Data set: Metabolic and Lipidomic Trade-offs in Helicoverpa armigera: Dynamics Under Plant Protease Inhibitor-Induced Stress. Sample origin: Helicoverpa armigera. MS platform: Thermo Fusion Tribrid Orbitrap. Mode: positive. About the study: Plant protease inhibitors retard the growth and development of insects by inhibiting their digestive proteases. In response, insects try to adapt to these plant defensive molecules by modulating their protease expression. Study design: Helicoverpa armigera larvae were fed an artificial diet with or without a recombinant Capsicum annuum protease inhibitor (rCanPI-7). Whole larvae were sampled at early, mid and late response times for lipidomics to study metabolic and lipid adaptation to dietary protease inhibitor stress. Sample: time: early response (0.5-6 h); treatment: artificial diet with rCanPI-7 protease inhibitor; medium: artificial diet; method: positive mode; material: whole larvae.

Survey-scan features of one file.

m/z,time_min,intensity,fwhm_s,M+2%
505.287,9.15,1.5e5,9,-
582.469,9.15,9.9e4,61,-
431.385,9.15,6.9e4,15,-
522.313,9.15,6.4e4,11,-
683.407,9.15,5.2e4,7,-
788.576,9.15,5.2e4,17,-
742.579,9.18,3.3e5,15,-
595.490,9.18,1.9e5,19,-
747.534,9.18,1.7e5,13,-
758.469,9.18,1.5e5,15,-
633.445,9.18,8.4e4,28,-
354.371,9.18,6.9e4,17,-
667.412,9.18,6.8e4,13,-
525.448,9.18,6.8e4,19,-
965.700,9.18,4.6e4,37,-
407.365,9.22,8.6e5,13,6
407.386,9.22,6.8e5,15,-
637.511,9.22,4.3e5,30,-
595.408,9.22,3.5e5,15,-
429.368,9.22,2.6e5,15,-
649.511,9.22,2.0e5,17,-
424.412,9.22,1.9e5,15,-
573.426,9.22,1.5e5,11,-
502.401,9.22,1.1e5,7,-
868.503,9.22,9.8e4,13,-
659.493,9.22,7.6e4,22,-
770.529,9.22,6.5e4,19,-
786.560,9.22,6.0e4,26,-
621.423,9.22,6.0e4,13,-
958.728,9.22,5.5e4,21,-
443.364,9.22,4.8e4,9,-
523.352,9.25,8.6e5,13,7
758.529,9.25,7.3e5,19,-
530.454,9.25,6.5e5,13,7
529.433,9.25,4.1e5,15,13
645.466,9.25,3.4e5,30,-
442.402,9.25,2.1e5,11,-
780.512,9.25,7.7e4,28,-
707.491,9.25,7.6e4,17,-
343.297,9.25,6.8e4,9,-
